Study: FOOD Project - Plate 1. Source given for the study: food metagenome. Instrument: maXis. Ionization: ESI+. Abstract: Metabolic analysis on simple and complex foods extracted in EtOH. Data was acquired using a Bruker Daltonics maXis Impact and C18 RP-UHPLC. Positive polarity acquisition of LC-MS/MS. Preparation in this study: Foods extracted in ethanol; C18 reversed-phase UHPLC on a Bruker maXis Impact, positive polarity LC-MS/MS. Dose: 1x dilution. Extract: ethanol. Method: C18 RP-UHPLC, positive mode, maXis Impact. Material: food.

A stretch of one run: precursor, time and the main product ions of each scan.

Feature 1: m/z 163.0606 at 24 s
146.071 | 100; 95.049 | 15; 136.051 | 11; 105.044 | 11
115.056 | 10; 118.041 | 9; 91.055 | 8; 120.056 | 5
119.051 | 5; 145.064 | 5; 149.047 | 5; 77.037 | 4
137.062 | 4; 147.075 | 4; 147.043 | 3; 117.069 | 3
123.043 | 3; 93.046 | 2

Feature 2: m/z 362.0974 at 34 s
203.052 | 100; 127.039 | 53; 145.050 | 35; 85.029 | 28
185.042 | 20; 200.046 | 18; 97.028 | 17; 191.041 | 15
261.027 | 13; 219.018 | 12; 279.037 | 9; 207.016 | 9
141.053 | 8; 163.061 | 8; 128.041 | 8; 130.050 | 8
189.007 | 8; 158.996 | 7

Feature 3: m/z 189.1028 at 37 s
147.068 | 100; 162.091 | 76; 174.079 | 66; 146.060 | 63
160.076 | 52; 172.076 | 33; 189.103 | 31; 142.123 | 30
144.081 | 29; 145.065 | 20; 173.074 | 12; 117.068 | 11
148.073 | 10; 134.096 | 9; 100.077 | 9; 155.062 | 8
143.073 | 7; 157.057 | 6

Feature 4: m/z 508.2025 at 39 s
166.087 | 100; 120.081 | 91; 167.090 | 14; 121.084 | 9
149.060 | 6; 131.049 | 3; 103.054 | 3

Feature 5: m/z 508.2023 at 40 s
166.087 | 100; 120.081 | 87; 167.090 | 11; 121.084 | 8
149.060 | 6; 131.049 | 4

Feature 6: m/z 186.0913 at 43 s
170.060 | 100; 171.068 | 97; 146.062 | 67; 184.075 | 43
154.065 | 39; 144.059 | 35; 115.055 | 34; 131.049 | 33
166.095 | 31; 157.063 | 30; 136.051 | 27; 91.054 | 25
170.029 | 23; 159.071 | 22; 98.060 | 22; 141.067 | 21
143.072 | 21; 158.067 | 21

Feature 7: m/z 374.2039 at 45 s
157.098 | 100; 185.092 | 51; 216.122 | 47; 169.134 | 44
197.128 | 34; 72.082 | 30; 70.066 | 27; 147.077 | 25
286.178 | 19; 129.102 | 18; 130.050 | 18; 158.102 | 16
116.069 | 14; 86.097 | 12; 198.113 | 12; 186.093 | 12
215.141 | 11; 341.171 | 11

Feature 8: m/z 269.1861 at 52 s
269.186 | 100; 179.155 | 80; 199.107 | 46; 109.076 | 33
123.093 | 29; 209.164 | 22; 163.087 | 20; 181.096 | 16
181.072 | 15; 148.076 | 15; 170.082 | 14; 135.090 | 14
139.088 | 13; 153.105 | 12; 164.072 | 11; 110.080 | 10
121.073 | 9; 200.114 | 9

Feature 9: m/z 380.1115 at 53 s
181.072 | 100; 273.051 | 45; 203.054 | 32; 255.041 | 16
138.067 | 14; 128.107 | 13; 182.075 | 9; 237.031 | 8
221.065 | 7; 274.053 | 5; 219.020 | 4; 137.083 | 3
132.100 | 3; 110.072 | 3; 297.144 | 3; 201.124 | 2
374.090 | 2; 86.096 | 2

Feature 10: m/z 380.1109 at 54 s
181.073 | 100; 273.050 | 49; 203.053 | 40; 138.066 | 19
255.040 | 18; 128.107 | 12; 237.030 | 10; 182.074 | 9
221.064 | 7; 261.145 | 6; 274.051 | 6; 114.092 | 6
216.122 | 5; 219.017 | 3; 256.041 | 3; 86.097 | 3
297.147 | 3; 374.088 | 3

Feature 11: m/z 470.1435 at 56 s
181.072 | 100; 417.094 | 38; 273.050 | 23; 182.075 | 9
255.042 | 7; 138.067 | 7; 399.084 | 6; 418.096 | 6
435.106 | 5; 297.050 | 4; 237.030 | 3; 274.055 | 3
374.088 | 2; 277.001 | 2

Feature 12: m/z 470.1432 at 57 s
181.072 | 100; 417.094 | 35; 273.050 | 23; 182.074 | 10
255.039 | 8; 418.096 | 6; 399.081 | 5; 138.067 | 5
297.053 | 4; 237.029 | 4; 435.106 | 3; 274.054 | 3
315.062 | 2; 137.083 | 2

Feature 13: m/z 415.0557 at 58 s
181.073 | 100; 415.057 | 64; 138.066 | 60; 128.107 | 31
156.077 | 23; 110.069 | 20; 273.050 | 17; 238.070 | 16
271.011 | 14; 139.123 | 11; 130.051 | 11; 237.122 | 10
143.080 | 10; 182.074 | 10; 147.076 | 10; 236.088 | 9
171.077 | 9; 232.062 | 8

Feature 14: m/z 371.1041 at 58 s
181.072 | 100; 273.052 | 11; 138.066 | 10; 297.052 | 9
182.076 | 7; 192.067 | 7; 279.041 | 5; 369.162 | 5
219.018 | 5; 255.040 | 5; 72.082 | 5; 282.098 | 5
157.098 | 5; 271.013 | 4; 315.057 | 4; 209.051 | 4
287.054 | 4; 302.103 | 4

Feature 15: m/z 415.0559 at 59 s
181.072 | 100; 138.066 | 40; 415.057 | 32; 171.077 | 13
128.107 | 12; 237.120 | 11; 182.077 | 10; 110.071 | 9
313.025 | 9; 273.050 | 9; 255.041 | 8; 236.089 | 7
271.013 | 7; 147.076 | 7; 237.032 | 6; 156.075 | 6
163.065 | 6; 253.003 | 6

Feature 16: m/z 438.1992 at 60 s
181.072 | 100; 120.081 | 56; 133.061 | 30; 273.052 | 24
273.120 | 24; 205.098 | 19; 203.054 | 18; 234.110 | 14
177.104 | 13; 417.094 | 12; 354.179 | 10; 159.077 | 10
255.040 | 9; 327.098 | 8; 182.075 | 8; 217.081 | 7
121.084 | 7; 435.153 | 6

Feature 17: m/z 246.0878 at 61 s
246.087 | 100; 200.083 | 87; 202.098 | 41; 184.087 | 17
201.085 | 10; 176.082 | 9; 105.069 | 8; 175.089 | 8
155.088 | 8; 179.070 | 6; 121.065 | 6; 182.094 | 6
84.959 | 6; 218.093 | 5; 203.102 | 4; 185.090 | 4
186.067 | 4; 181.077 | 4

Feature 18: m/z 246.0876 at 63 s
200.083 | 100; 246.088 | 63; 202.098 | 37; 201.085 | 14
121.065 | 10; 176.084 | 9; 173.072 | 9; 84.959 | 8
146.063 | 7; 105.072 | 6; 229.098 | 6; 132.958 | 6
144.080 | 6; 156.074 | 5; 184.084 | 5; 155.089 | 5
193.041 | 5

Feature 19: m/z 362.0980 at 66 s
203.053 | 100; 127.038 | 67; 145.049 | 28; 185.041 | 23
85.029 | 17; 219.017 | 16; 200.044 | 13; 279.040 | 10
163.063 | 10; 177.008 | 10; 105.070 | 9; 261.034 | 9
97.028 | 9; 99.046 | 9; 159.000 | 9; 109.030 | 8
86.097 | 8; 191.035 | 7

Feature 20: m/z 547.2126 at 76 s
188.071 | 100; 205.098 | 27; 189.074 | 13; 146.060 | 9
206.101 | 3; 159.091 | 3

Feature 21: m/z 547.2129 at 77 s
188.071 | 100; 205.097 | 27; 189.074 | 15; 146.060 | 12
206.101 | 4; 159.092 | 4

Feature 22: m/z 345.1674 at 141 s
110.072 | 100; 301.129 | 34; 209.141 | 25; 102.092 | 24
273.134 | 23; 136.076 | 17; 70.065 | 14; 237.134 | 14
343.186 | 11; 166.062 | 11; 284.107 | 10; 164.120 | 10
127.040 | 9; 123.116 | 9; 72.081 | 8; 233.127 | 8
342.172 | 8; 228.109 | 8

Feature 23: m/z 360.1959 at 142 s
144.081 | 100; 110.072 | 88; 284.135 | 71; 235.119 | 67
86.096 | 48; 127.038 | 39; 207.124 | 38; 166.062 | 31
181.098 | 26; 142.087 | 26; 147.075 | 23; 115.088 | 23
226.121 | 23; 145.048 | 23; 145.084 | 21; 130.051 | 21
249.101 | 20; 156.076 | 19

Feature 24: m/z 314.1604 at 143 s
314.159 | 100; 200.092 | 49; 182.083 | 7; 295.118 | 6
152.071 | 6; 201.096 | 6; 110.067 | 5; 229.154 | 5
122.059 | 5; 136.076 | 5; 86.096 | 4; 134.060 | 4
120.080 | 4; 108.044 | 4; 277.107 | 3; 249.113 | 3
164.072 | 3; 109.053 | 3

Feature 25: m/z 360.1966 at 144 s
144.081 | 100; 102.091 | 35; 127.039 | 32; 235.117 | 21
110.072 | 18; 145.050 | 16; 284.134 | 15; 145.084 | 13
181.051 | 12; 86.097 | 12; 70.065 | 12; 137.062 | 11
123.118 | 11; 85.029 | 10; 207.122 | 9; 136.077 | 8
166.062 | 8; 115.087 | 8

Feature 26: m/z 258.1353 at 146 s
110.071 | 100; 138.056 | 17; 162.101 | 15; 214.062 | 13
136.075 | 13; 70.066 | 10; 231.089 | 10; 86.097 | 9
256.119 | 8; 166.055 | 8; 232.068 | 8; 158.076 | 7
185.082 | 7; 156.074 | 7; 196.097 | 7; 197.131 | 7
84.080 | 7; 121.062 | 7

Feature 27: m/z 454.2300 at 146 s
147.077 | 100; 130.050 | 68; 234.109 | 48; 197.128 | 36
217.082 | 28; 181.097 | 22; 86.097 | 20; 84.045 | 19
199.073 | 18; 209.094 | 18; 167.155 | 16; 129.066 | 14
170.046 | 13; 70.065 | 12; 225.125 | 11; 230.138 | 11
276.141 | 11; 226.120 | 10

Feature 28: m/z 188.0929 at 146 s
161.071 | 100; 160.063 | 74; 162.054 | 36; 104.050 | 19
134.058 | 15; 188.093 | 12; 162.075 | 12; 132.068 | 8
116.048 | 8; 133.075 | 7; 174.078 | 6; 115.054 | 6
90.948 | 5; 159.058 | 5

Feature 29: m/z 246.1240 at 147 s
86.060 | 100; 85.029 | 24; 84.081 | 21; 120.081 | 13
161.072 | 12; 107.051 | 11; 132.083 | 10; 174.096 | 9
129.103 | 8; 176.023 | 8; 155.117 | 7; 170.117 | 7
110.070 | 7; 184.084 | 6; 146.065 | 6; 202.097 | 6
86.093 | 6; 188.081 | 5

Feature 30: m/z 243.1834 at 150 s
102.091 | 100; 123.117 | 42; 81.070 | 16; 84.081 | 15
128.107 | 12; 181.086 | 7; 95.084 | 5; 184.169 | 4
144.102 | 4; 124.120 | 4; 103.094 | 3; 151.124 | 3
148.052 | 3; 177.055 | 2; 109.077 | 2; 85.065 | 2

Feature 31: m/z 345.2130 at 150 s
129.102 | 100; 86.097 | 70; 157.097 | 42; 171.113 | 38
72.081 | 27; 279.113 | 27; 175.109 | 19; 143.119 | 17
325.117 | 15; 230.139 | 13; 295.110 | 11; 327.137 | 10
232.129 | 9; 170.118 | 9; 130.105 | 8; 296.114 | 7
70.065 | 7; 343.186 | 7

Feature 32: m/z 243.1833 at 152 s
102.091 | 100; 167.053 | 64; 123.117 | 48; 166.050 | 45
241.156 | 22; 81.070 | 21; 109.076 | 19; 84.081 | 17
127.088 | 13; 128.107 | 13; 86.096 | 10; 168.055 | 9
95.085 | 9; 181.086 | 7; 130.066 | 6; 223.119 | 6
108.045 | 5; 160.067 | 5

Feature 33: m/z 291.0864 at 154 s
139.039 | 100; 123.044 | 78; 130.085 | 41; 244.154 | 34
184.135 | 22; 212.125 | 20; 161.061 | 19; 230.140 | 18
207.064 | 16; 226.145 | 16; 166.124 | 14; 84.080 | 13
165.053 | 12; 161.106 | 12; 166.097 | 11; 143.050 | 10
151.043 | 10; 133.066 | 10

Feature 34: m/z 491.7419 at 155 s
221.128 | 100; 235.119 | 77; 120.080 | 36; 363.177 | 28
101.071 | 21; 176.107 | 20; 222.130 | 20; 110.071 | 20
130.050 | 20; 147.076 | 17; 207.124 | 16; 166.060 | 12
266.126 | 12; 208.107 | 11; 372.187 | 10; 155.093 | 9
84.045 | 9; 70.065 | 9

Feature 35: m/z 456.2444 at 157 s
147.077 | 100; 130.050 | 79; 183.112 | 26; 246.146 | 19
84.044 | 15; 211.145 | 15; 72.082 | 13; 183.148 | 12
101.072 | 11; 148.078 | 8; 110.071 | 8; 136.076 | 8
229.119 | 7; 177.059 | 7; 86.096 | 7; 166.100 | 6
185.161 | 6; 247.147 | 6

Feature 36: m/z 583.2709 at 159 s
182.081 | 100; 159.077 | 74; 583.271 | 45; 269.113 | 41
326.134 | 41; 308.125 | 36; 258.144 | 33; 72.081 | 29
136.075 | 29; 157.098 | 29; 145.060 | 28; 315.165 | 26
195.088 | 24; 384.187 | 17; 285.120 | 16; 230.149 | 15
402.199 | 15; 131.082 | 15

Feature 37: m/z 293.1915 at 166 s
202.107 | 100; 102.091 | 100; 168.138 | 95; 145.049 | 76
123.117 | 62; 125.083 | 16; 84.081 | 14; 81.071 | 14
193.138 | 12; 101.023 | 11; 291.134 | 11; 124.121 | 10
136.075 | 9; 203.111 | 9; 192.084 | 9; 99.045 | 8
162.081 | 8; 169.144 | 8

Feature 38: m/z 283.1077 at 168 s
146.060 | 100; 188.071 | 42; 118.065 | 34; 144.081 | 33
170.060 | 12; 143.073 | 9; 131.049 | 8; 147.060 | 7
267.113 | 7; 142.065 | 6; 120.082 | 4; 281.151 | 4
148.113 | 4; 163.079 | 4; 96.046 | 4; 115.054 | 4
171.065 | 4; 136.075 | 3

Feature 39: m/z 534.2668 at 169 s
534.266 | 100; 387.199 | 56; 305.160 | 24; 112.088 | 11
120.080 | 10; 213.087 | 10; 352.157 | 9; 185.090 | 9
388.197 | 9; 147.078 | 8; 136.075 | 8; 195.074 | 7
166.088 | 7; 257.126 | 7; 158.090 | 7; 86.097 | 7
140.073 | 6; 130.052 | 6

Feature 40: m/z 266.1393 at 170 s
152.071 | 100; 266.139 | 42; 109.052 | 29; 120.080 | 12
153.074 | 6; 164.072 | 5; 180.101 | 4; 252.122 | 4
206.118 | 4; 223.121 | 4; 121.081 | 4; 154.086 | 3
110.059 | 3; 122.060 | 2; 149.069 | 2; 150.090 | 2
174.094 | 2; 134.060 | 2

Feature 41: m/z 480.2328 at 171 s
130.050 | 100; 147.077 | 89; 234.109 | 82; 120.081 | 75
257.126 | 70; 240.097 | 64; 101.070 | 60; 385.184 | 58
70.066 | 51; 217.133 | 50; 367.174 | 49; 84.044 | 48
239.116 | 41; 129.066 | 40; 217.082 | 38; 209.093 | 35
368.158 | 31; 342.180 | 28

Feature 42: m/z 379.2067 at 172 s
114.091 | 100; 216.124 | 43; 259.165 | 41; 177.055 | 25
120.082 | 22; 136.075 | 15; 86.097 | 15; 145.028 | 14
72.081 | 14; 150.091 | 14; 217.154 | 11; 198.113 | 11
295.164 | 11; 377.148 | 10; 377.226 | 10; 213.162 | 9
115.093 | 9; 233.126 | 8

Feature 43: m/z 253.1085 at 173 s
253.108 | 100; 138.055 | 12; 173.071 | 6; 226.097 | 6
200.082 | 5; 159.055 | 4; 238.086 | 4; 140.070 | 4
199.086 | 3; 120.045 | 2; 227.093 | 2; 122.060 | 2
177.065 | 2; 224.080 | 1; 239.087 | 1; 251.090 | 1
209.071 | 1; 174.074 | 1

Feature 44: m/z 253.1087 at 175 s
253.108 | 100; 122.060 | 10; 226.099 | 10; 138.054 | 8
140.070 | 8; 173.068 | 7; 164.102 | 7; 200.081 | 6
145.051 | 5; 235.144 | 5; 159.055 | 5; 177.063 | 5
207.142 | 5; 97.026 | 4; 162.056 | 4; 110.069 | 4
150.054 | 4; 181.083 | 4

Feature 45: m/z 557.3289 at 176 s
211.145 | 100; 183.150 | 93; 557.328 | 75; 234.109 | 66
444.243 | 47; 147.077 | 31; 298.177 | 26; 324.228 | 22
411.259 | 16; 445.249 | 14; 70.066 | 13; 184.152 | 11
130.050 | 11; 217.080 | 10; 86.097 | 10; 212.146 | 9
347.192 | 9; 280.166 | 8

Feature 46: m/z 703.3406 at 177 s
447.223 | 100; 685.330 | 60; 414.234 | 57; 478.229 | 50
217.134 | 44; 209.092 | 37; 234.107 | 33; 703.342 | 32
686.331 | 31; 208.109 | 26; 306.144 | 22; 332.159 | 20
448.223 | 19; 245.128 | 19; 198.122 | 18; 183.149 | 16
264.134 | 16; 181.097 | 15

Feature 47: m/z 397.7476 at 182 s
239.150 | 100; 244.129 | 62; 256.177 | 58; 147.076 | 56
355.245 | 43; 70.066 | 43; 327.249 | 29; 130.050 | 26
169.134 | 25; 381.223 | 24; 185.103 | 18; 240.154 | 14
227.103 | 11; 356.248 | 10; 167.092 | 9; 338.218 | 8
245.131 | 8; 211.156 | 7

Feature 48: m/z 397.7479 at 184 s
239.150 | 100; 256.177 | 56; 244.128 | 48; 147.076 | 47
70.065 | 34; 355.246 | 33; 327.250 | 27; 381.225 | 22
130.050 | 21; 169.134 | 18; 185.102 | 18; 227.102 | 15
240.154 | 10; 338.219 | 9; 257.179 | 8; 197.129 | 8
196.143 | 7; 167.093 | 7

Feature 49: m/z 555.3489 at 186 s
310.213 | 100; 197.129 | 85; 211.144 | 83; 555.349 | 60
246.144 | 54; 147.076 | 53; 456.281 | 48; 183.149 | 44
169.134 | 39; 409.280 | 30; 311.215 | 18; 381.286 | 16
457.283 | 13; 70.066 | 12; 212.148 | 12; 198.131 | 11
130.049 | 10; 86.097 | 9

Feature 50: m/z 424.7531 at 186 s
310.187 | 100; 293.161 | 91; 244.129 | 81; 147.076 | 58
409.256 | 54; 166.097 | 50; 381.260 | 40; 239.114 | 39
338.182 | 31; 70.065 | 26; 130.050 | 22; 294.164 | 20
227.103 | 19; 410.258 | 16; 311.189 | 16; 211.118 | 14
282.192 | 14; 181.107 | 11

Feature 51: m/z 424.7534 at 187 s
293.161 | 100; 310.186 | 89; 244.129 | 66; 147.077 | 51
166.097 | 50; 409.255 | 47; 381.259 | 37; 239.114 | 36
130.050 | 36; 70.066 | 34; 338.183 | 28; 294.165 | 21
282.194 | 17; 211.121 | 17; 181.107 | 16; 227.102 | 15
169.133 | 15; 311.191 | 14

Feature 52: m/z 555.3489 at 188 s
310.213 | 100; 197.129 | 91; 211.144 | 84; 555.351 | 56
246.144 | 54; 147.076 | 51; 456.283 | 49; 183.149 | 44
169.133 | 38; 409.279 | 27; 311.216 | 18; 381.285 | 17
70.066 | 13; 198.132 | 12; 457.283 | 11; 86.096 | 10
130.050 | 9; 247.148 | 9

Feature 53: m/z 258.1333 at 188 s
240.197 | 100; 222.185 | 37; 241.198 | 15; 223.188 | 8
256.118 | 6; 184.134 | 6; 120.080 | 4; 72.082 | 4
91.054 | 4; 166.126 | 4; 86.096 | 4; 95.085 | 4
88.040 | 3; 138.057 | 3; 147.116 | 3; 213.161 | 3
123.116 | 3; 158.119 | 3

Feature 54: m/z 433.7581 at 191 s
244.129 | 100; 147.076 | 72; 141.102 | 59; 169.133 | 58
169.098 | 49; 70.065 | 47; 318.148 | 45; 311.174 | 44
130.049 | 37; 87.044 | 31; 133.050 | 30; 399.272 | 30
427.264 | 28; 328.201 | 25; 120.081 | 21; 115.038 | 21
150.059 | 21; 127.039 | 20

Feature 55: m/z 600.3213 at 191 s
147.076 | 100; 130.050 | 50; 246.144 | 33; 368.156 | 30
257.124 | 25; 240.100 | 23; 385.181 | 18; 101.072 | 18
86.097 | 16; 244.128 | 15; 367.171 | 11; 481.245 | 11
412.207 | 10; 84.045 | 10; 555.289 | 9; 129.066 | 8
370.210 | 8; 186.086 | 7

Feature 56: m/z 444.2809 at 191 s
175.107 | 100; 171.112 | 91; 129.102 | 70; 157.098 | 64
86.096 | 61; 72.081 | 35; 118.087 | 26; 313.188 | 24
143.118 | 24; 274.176 | 21; 120.081 | 19; 230.138 | 15
214.118 | 15; 327.201 | 13; 270.179 | 13; 357.181 | 12
211.144 | 11; 426.267 | 10

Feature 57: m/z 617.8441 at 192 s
226.118 | 100; 234.109 | 86; 354.176 | 72; 147.077 | 71
540.005 | 51; 579.284 | 42; 444.243 | 39; 185.165 | 36
130.049 | 29; 451.231 | 26; 198.124 | 26; 183.149 | 21
207.076 | 17; 477.989 | 17; 217.083 | 17; 211.143 | 16
558.014 | 15; 243.146 | 15

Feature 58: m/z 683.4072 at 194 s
456.281 | 100; 211.144 | 58; 246.144 | 50; 310.212 | 38
200.139 | 30; 183.149 | 28; 457.284 | 25; 147.076 | 25
228.134 | 16; 308.161 | 13; 438.270 | 10; 183.113 | 10
683.408 | 9; 311.215 | 8; 212.147 | 8; 537.340 | 8
210.123 | 7; 421.245 | 7

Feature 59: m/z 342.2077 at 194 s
200.139 | 100; 183.113 | 75; 130.050 | 71; 183.148 | 56
182.128 | 39; 70.066 | 34; 229.155 | 32; 84.044 | 30
210.122 | 29; 138.091 | 28; 228.133 | 28; 211.145 | 27
147.076 | 24; 120.080 | 21; 86.097 | 19; 165.065 | 18
163.039 | 17; 184.118 | 17

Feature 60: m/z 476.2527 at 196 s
133.086 | 100; 217.133 | 75; 244.129 | 70; 89.059 | 60
120.081 | 59; 216.124 | 54; 337.149 | 40; 70.065 | 38
147.077 | 36; 302.147 | 36; 181.095 | 36; 177.110 | 32
245.130 | 32; 209.092 | 30; 130.049 | 27; 459.279 | 18
123.116 | 18; 205.097 | 18

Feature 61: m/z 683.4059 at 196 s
209.091 | 100; 217.132 | 94; 486.290 | 75; 456.281 | 67
181.096 | 60; 256.129 | 58; 306.145 | 53; 234.108 | 48
355.196 | 48; 332.160 | 46; 238.119 | 45; 147.076 | 44
438.198 | 42; 555.277 | 42; 246.144 | 36; 540.241 | 35
304.166 | 34; 327.202 | 33

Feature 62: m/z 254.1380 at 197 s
138.055 | 100; 178.122 | 59; 194.117 | 44; 106.064 | 42
122.060 | 41; 152.071 | 35; 208.133 | 27; 94.065 | 25
162.127 | 21; 190.122 | 18; 236.126 | 17; 118.064 | 16
93.056 | 14; 150.128 | 13; 140.069 | 13; 148.113 | 13
120.079 | 12; 134.060 | 12

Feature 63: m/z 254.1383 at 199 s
138.055 | 100; 178.122 | 43; 194.118 | 31; 186.102 | 30
106.065 | 28; 208.131 | 25; 152.070 | 24; 136.075 | 19
122.059 | 17; 120.082 | 16; 94.065 | 15; 80.048 | 13
224.125 | 11; 140.071 | 11; 110.061 | 10; 148.075 | 10
190.125 | 10; 118.064 | 10

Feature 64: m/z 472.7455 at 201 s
197.129 | 100; 297.144 | 73; 130.049 | 71; 120.081 | 58
147.077 | 58; 234.108 | 47; 452.286 | 43; 239.114 | 42
169.133 | 40; 86.097 | 38; 257.123 | 38; 146.092 | 36
240.098 | 36; 181.097 | 33; 208.107 | 31; 155.118 | 29
342.181 | 29; 370.205 | 27

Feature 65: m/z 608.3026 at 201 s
120.081 | 100; 143.117 | 47; 234.109 | 47; 273.119 | 45
136.076 | 34; 133.061 | 34; 226.119 | 32; 147.077 | 30
438.199 | 30; 171.113 | 29; 244.128 | 28; 205.098 | 28
181.097 | 26; 420.188 | 25; 130.050 | 22; 448.184 | 22
159.077 | 21; 303.048 | 20

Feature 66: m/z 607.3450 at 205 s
327.201 | 100; 285.192 | 66; 313.188 | 66; 129.102 | 65
214.120 | 63; 171.112 | 59; 157.096 | 58; 182.081 | 55
398.276 | 49; 72.081 | 44; 426.272 | 40; 86.097 | 37
607.338 | 36; 171.148 | 30; 279.165 | 30; 407.215 | 30
263.136 | 29; 136.076 | 29

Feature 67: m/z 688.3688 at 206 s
575.280 | 100; 688.364 | 50; 576.283 | 44; 211.144 | 39
447.222 | 38; 478.232 | 38; 183.149 | 37; 147.077 | 22
70.066 | 20; 234.107 | 19; 226.117 | 17; 358.172 | 16
217.133 | 15; 245.128 | 13; 429.215 | 12; 479.231 | 12
342.180 | 12; 308.196 | 11

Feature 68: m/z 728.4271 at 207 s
368.156 | 100; 257.123 | 64; 385.182 | 62; 240.098 | 39
498.265 | 36; 481.241 | 31; 728.426 | 27; 480.258 | 26
367.171 | 25; 710.418 | 23; 597.334 | 23; 453.245 | 21
239.114 | 19; 101.071 | 19; 369.158 | 17; 580.311 | 17
214.155 | 16; 386.186 | 16

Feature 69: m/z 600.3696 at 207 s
257.124 | 100; 240.098 | 70; 353.183 | 62; 239.115 | 60
146.092 | 48; 370.208 | 43; 244.130 | 41; 352.197 | 32
325.189 | 30; 360.192 | 24; 582.358 | 23; 101.071 | 22
229.130 | 21; 263.139 | 19; 185.165 | 19; 211.117 | 18
86.097 | 17; 129.066 | 17

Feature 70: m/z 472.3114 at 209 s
241.097 | 100; 214.156 | 71; 197.128 | 53; 185.108 | 52
196.144 | 41; 213.101 | 29; 86.097 | 25; 129.066 | 24
284.196 | 22; 143.118 | 20; 224.140 | 19; 185.164 | 19
171.112 | 18; 169.132 | 18; 91.054 | 16; 242.100 | 15
242.151 | 15; 72.083 | 13

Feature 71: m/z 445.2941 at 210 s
371.220 | 100; 301.179 | 60; 427.283 | 41; 445.294 | 30
331.225 | 30; 372.225 | 28; 283.169 | 28; 313.214 | 26
249.151 | 25; 255.173 | 23; 173.096 | 23; 409.274 | 21
329.209 | 18; 191.105 | 17; 428.289 | 17; 97.066 | 17
244.129 | 15; 125.094 | 15

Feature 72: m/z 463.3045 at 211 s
301.179 | 100; 302.183 | 25; 409.272 | 21; 81.069 | 17
161.060 | 13; 445.293 | 13; 427.283 | 12; 329.209 | 12
99.080 | 12; 147.077 | 11; 109.101 | 11; 120.080 | 11
283.170 | 11; 461.293 | 9; 86.097 | 9; 249.150 | 9
70.065 | 8; 165.127 | 8

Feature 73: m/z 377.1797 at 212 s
127.039 | 100; 103.038 | 58; 85.028 | 44; 99.045 | 37
109.028 | 28; 120.080 | 24; 217.133 | 11; 187.060 | 11
145.049 | 10; 81.034 | 10; 86.097 | 9; 70.066 | 8
128.043 | 5; 229.153 | 5; 319.164 | 5; 263.140 | 5
253.068 | 4; 333.132 | 3

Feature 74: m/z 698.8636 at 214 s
226.118 | 100; 350.169 | 88; 354.177 | 67; 257.124 | 42
234.109 | 40; 169.133 | 32; 244.127 | 29; 694.385 | 29
243.142 | 29; 697.352 | 28; 253.118 | 27; 341.179 | 25
101.070 | 25; 240.098 | 25; 70.065 | 25; 157.097 | 25
444.243 | 25; 385.184 | 25
